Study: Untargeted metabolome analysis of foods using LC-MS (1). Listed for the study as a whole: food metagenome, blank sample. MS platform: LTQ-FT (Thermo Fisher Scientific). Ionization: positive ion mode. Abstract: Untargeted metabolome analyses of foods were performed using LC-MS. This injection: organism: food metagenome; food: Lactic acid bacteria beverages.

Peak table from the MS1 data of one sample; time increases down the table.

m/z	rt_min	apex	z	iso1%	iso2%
458.178	12.34	1.6e4	-	-	-
945.269	12.37	6.3e4	1	48	21
690.505	12.37	4.6e4	-	-	-
613.782	12.37	4.5e4	-	-	-
472.166	12.37	3.1e4	-	-	-
382.082	12.37	2.7e4	-	-	-
706.188	12.37	2.7e4	-	-	-
552.406	12.37	2.6e4	-	-	-
394.579	12.37	2.6e4	-	-	-
424.931	12.37	2.5e4	-	-	-
252.108	12.37	2.1e4	-	-	-
869.273	12.37	1.8e4	1	50	-
502.189	12.37	1.7e4	-	-	-
601.208	12.37	1.7e4	-	-	-
784.219	12.41	5.4e4	1	34	-
527.158	12.41	4.4e4	-	-	-
765.206	12.41	4.3e4	-	-	-
846.309	12.41	3.8e4	-	-	-
1029.292	12.41	3.8e4	1	39	-
1047.302	12.41	3.3e4	-	-	-
1008.361	12.41	3.0e4	-	-	-
851.264	12.41	1.8e4	-	-	-
1170.414	12.41	1.6e4	-	-	-
368.118	12.43	6.9e4	-	-	-
689.210	12.43	4.1e4	-	-	-
1188.424	12.43	1.6e4	-	-	-
1191.344	12.43	1.5e4	-	-	-
460.114	12.43	1.5e4	-	-	-
342.139	12.46	7.0e4	-	-	-
441.100	12.46	5.3e4	-	-	-
712.699	12.46	3.1e4	-	-	-
1044.382	12.46	2.9e4	1	32	-
385.145	12.46	2.7e4	-	-	-
529.187	12.46	2.3e4	1	37	-
279.047	12.46	2.0e4	-	-	-
964.283	12.46	2.0e4	2	62	-
686.242	12.49	4.4e4	-	-	-
440.176	12.49	3.2e4	-	-	-
885.247	12.49	3.0e4	1	54	-
864.318	12.49	2.7e4	-	-	-
1225.373	12.49	2.7e4	2	80	-
222.097	12.49	1.9e4	-	-	-
1054.816	12.52	4.1e4	2	87	-
1026.372	12.52	3.3e4	1	42	-
1065.311	12.52	2.7e4	-	-	-
222.096	12.52	1.5e4	-	-	-
365.105	12.55	6.2e4	1	16	-
541.141	12.55	5.6e4	1	37	-
1125.332	12.55	2.1e4	-	-	-
564.213	12.55	1.7e4	-	-	-
875.270	12.58	6.0e4	2	73	-
204.086	12.58	4.9e4	-	-	-
713.198	12.58	3.6e4	2	59	-
529.187	12.58	3.3e4	1	26	-
403.155	12.61	4.7e4	-	-	-
704.714	12.61	4.3e4	2	61	-
1080.266	12.61	4.2e4	1	51	-
1046.330	12.61	3.9e4	2	84	-
900.204	12.61	3.2e4	-	-	-
558.087	12.61	3.1e4	-	-	-
483.156	12.61	2.3e4	-	-	-
690.214	12.61	1.6e4	-	-	-
1054.315	12.64	5.1e4	1	70	37
533.155	12.64	4.1e4	2	44	-
470.186	12.64	4.1e4	-	-	-
705.210	12.64	1.6e4	2	56	-
547.198	12.67	6.4e4	1	22	-
385.145	12.67	6.2e4	1	19	-
695.207	12.67	3.0e4	-	-	-
241.103	12.67	2.8e4	-	-	-
394.605	12.67	2.1e4	-	-	-
874.251	12.67	2.0e4	-	-	-
452.176	12.67	1.6e4	-	-	-
866.264	12.67	1.6e4	1	51	-
1135.375	12.70	7.3e4	1	48	-
541.140	12.70	6.1e4	-	-	-
690.537	12.70	5.2e4	-	-	-
528.203	12.70	2.9e4	-	-	-
381.073	12.70	1.6e4	-	-	-
533.154	12.73	4.5e4	2	48	-
793.224	12.73	2.2e4	-	-	-
709.197	12.73	2.1e4	-	-	-
1110.898	12.73	2.0e4	-	-	-
223.092	12.73	1.9e4	-	-	-
785.238	12.73	1.8e4	-	-	-
427.144	12.73	1.5e4	-	-	-
252.107	12.76	5.1e4	-	-	-
708.224	12.76	3.8e4	1	20	-
713.201	12.76	3.7e4	-	-	-
382.082	12.76	3.7e4	-	-	-
920.698	12.76	3.0e4	-	-	-
876.271	12.76	2.5e4	-	-	-
520.086	12.76	1.7e4	-	-	-
368.289	12.76	1.7e4	-	-	-
449.940	12.76	1.5e4	-	-	-
541.642	12.79	3.3e4	-	-	-
325.107	12.79	3.3e4	-	-	-
920.681	12.79	2.9e4	-	-	-
765.204	12.79	2.1e4	-	-	-
1045.307	12.79	1.5e4	1	63	-
